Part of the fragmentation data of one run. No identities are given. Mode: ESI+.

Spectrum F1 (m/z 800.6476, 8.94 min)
vs > 60 %: 229.0016 783.6484 781.6357 213.0050 210.9879. s 25–60 %: 194.9956 798.6282 782.6503 179.0016 239.0103.

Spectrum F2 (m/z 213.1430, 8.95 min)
vs > 60 %: 213.1432. m 5–25 %: 196.1397 121.1011 129.0619 191.0111 179.1019.

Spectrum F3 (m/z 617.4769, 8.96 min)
vs > 60 %: 194.9964 178.9995 229.0002 281.1038 179.9995. s 25–60 %: 533.3839 213.0053 615.4576 614.5952 365.1932.

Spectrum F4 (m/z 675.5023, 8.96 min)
vs > 60 %: 239.0034 675.5050 254.9959. s 25–60 %: 257.0111 253.0201 270.9905 339.0942 269.0154 341.1003 256.0005.

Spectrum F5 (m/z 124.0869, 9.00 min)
vs > 60 %: 124.0871. w ≤ 5 %: 105.9529.

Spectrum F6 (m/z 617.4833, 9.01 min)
vs > 60 %: 533.3926 615.4659 281.1053 365.1970 535.3904 228.9978 197.0134 179.0019. s 25–60 %: 213.0059 264.0929.

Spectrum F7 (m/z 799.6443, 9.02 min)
vs > 60 %: 799.6505 179.0005 781.6275. s 25–60 %: 197.0121 213.0054 797.6273 194.9971 783.6253 782.6318 779.6243.

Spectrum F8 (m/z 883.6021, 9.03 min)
vs > 60 %: 433.3009. s 25–60 %: 577.3986 434.2976. m 5–25 %: 179.0056 435.2975 721.4819 511.2841 722.5063 256.9780 603.4603.

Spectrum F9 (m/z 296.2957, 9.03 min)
vs > 60 %: 296.2942. s 25–60 %: 277.2173. m 5–25 %: 294.2423 210.0494 278.2216 279.2383 177.9948 281.0279 209.1460 263.1475.

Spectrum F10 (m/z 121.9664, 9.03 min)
vs > 60 %: 121.9663. m 5–25 %: 103.9519. w ≤ 5 %: 90.9361 92.9272.

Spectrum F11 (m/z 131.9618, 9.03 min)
vs > 60 %: 121.9666. s 25–60 %: 131.9615 103.9543. w ≤ 5 %: 105.9488.

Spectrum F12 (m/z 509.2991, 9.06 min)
vs > 60 %: 509.2968. s 25–60 %: 254.9985 239.0031 254.9769 339.3607 507.4617. m 5–25 %: 161.1359 473.2683 423.2113 256.0022.

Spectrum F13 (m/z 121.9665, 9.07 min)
vs > 60 %: 121.9661. m 5–25 %: 103.9568. w ≤ 5 %: 110.9465 100.9440 82.9394 94.0588.

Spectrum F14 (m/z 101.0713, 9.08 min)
vs > 60 %: 101.0714. m 5–25 %: 100.1112. w ≤ 5 %: 100.0751.

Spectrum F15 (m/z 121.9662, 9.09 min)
vs > 60 %: 121.9658. m 5–25 %: 103.9576. w ≤ 5 %: 100.9469 90.9372 82.9371.

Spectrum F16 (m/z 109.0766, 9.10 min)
vs > 60 %: 109.0756. m 5–25 %: 108.0799.

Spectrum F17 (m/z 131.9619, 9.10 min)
vs > 60 %: 121.9665. s 25–60 %: 131.9597. m 5–25 %: 103.9543. w ≤ 5 %: 122.9725.

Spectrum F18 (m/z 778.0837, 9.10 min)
vs > 60 %: 693.9905. s 25–60 %: 778.0801 765.4279 509.2847 695.3476 736.0268. m 5–25 %: 677.4802 256.9912 510.2958 147.1217.

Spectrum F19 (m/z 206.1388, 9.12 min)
vs > 60 %: 206.1423. s 25–60 %: 188.1391 204.1204. m 5–25 %: 177.0994. w ≤ 5 %: 121.0748.

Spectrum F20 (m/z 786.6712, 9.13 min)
vs > 60 %: 784.6534 533.3841 783.6537 534.3904. s 25–60 %: 228.9997 194.9933 281.1053 535.3804. m 5–25 %: 297.0971 214.0084.

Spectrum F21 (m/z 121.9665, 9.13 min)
vs > 60 %: 121.9662. m 5–25 %: 103.9582. w ≤ 5 %: 98.9530 85.0235 104.1265.

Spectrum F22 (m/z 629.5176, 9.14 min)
vs > 60 %: 629.5190. m 5–25 %: 197.0114 194.9963 179.0011 228.9948 213.0060 164.9828 249.0779 627.4713 210.9920.

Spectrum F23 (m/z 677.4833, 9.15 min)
vs > 60 %: 239.0063 677.4863. m 5–25 %: 255.9992 273.0112 339.0894 240.9482 509.2933 323.0943 240.0133 341.1037.

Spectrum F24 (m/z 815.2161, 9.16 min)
vs > 60 %: 355.0691. s 25–60 %: 798.6375 299.0661. m 5–25 %: 194.9926 230.9979 797.6146 419.0001 503.1068 285.0086 203.0936.

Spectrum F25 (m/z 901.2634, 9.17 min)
vs > 60 %: 117.0906 738.4573 895.5977 433.2926 252.9898 857.4363 298.9720 602.5101 899.6619. s 25–60 %: 293.2099.

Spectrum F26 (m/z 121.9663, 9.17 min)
vs > 60 %: 121.9674. s 25–60 %: 103.9575. w ≤ 5 %: 94.0626.

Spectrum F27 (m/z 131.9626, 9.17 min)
vs > 60 %: 121.9654. s 25–60 %: 131.9622 103.9560. m 5–25 %: 121.9976.

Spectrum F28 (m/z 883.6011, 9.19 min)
vs > 60 %: 433.2977. s 25–60 %: 434.3026 577.3918. m 5–25 %: 578.3969 281.1002 217.1964 722.4951 864.5364 289.1855 580.3771.

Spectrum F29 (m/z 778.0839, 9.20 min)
vs > 60 %: 693.9948 736.0399 239.0021. s 25–60 %: 778.0810 775.5457 765.4307 510.2932 677.4807 511.2970 339.0862.

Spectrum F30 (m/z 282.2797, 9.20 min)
vs > 60 %: 282.2764. s 25–60 %: 125.0650. m 5–25 %: 157.0909 240.2724 264.2402 153.1677 263.2185 240.2348.

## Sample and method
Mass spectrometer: maXis
Method: C18 reverse phase, ESI positive, maXis
Run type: blank
Dataset: Children Saliva
Keywords: Saliva Childhood Caries Health
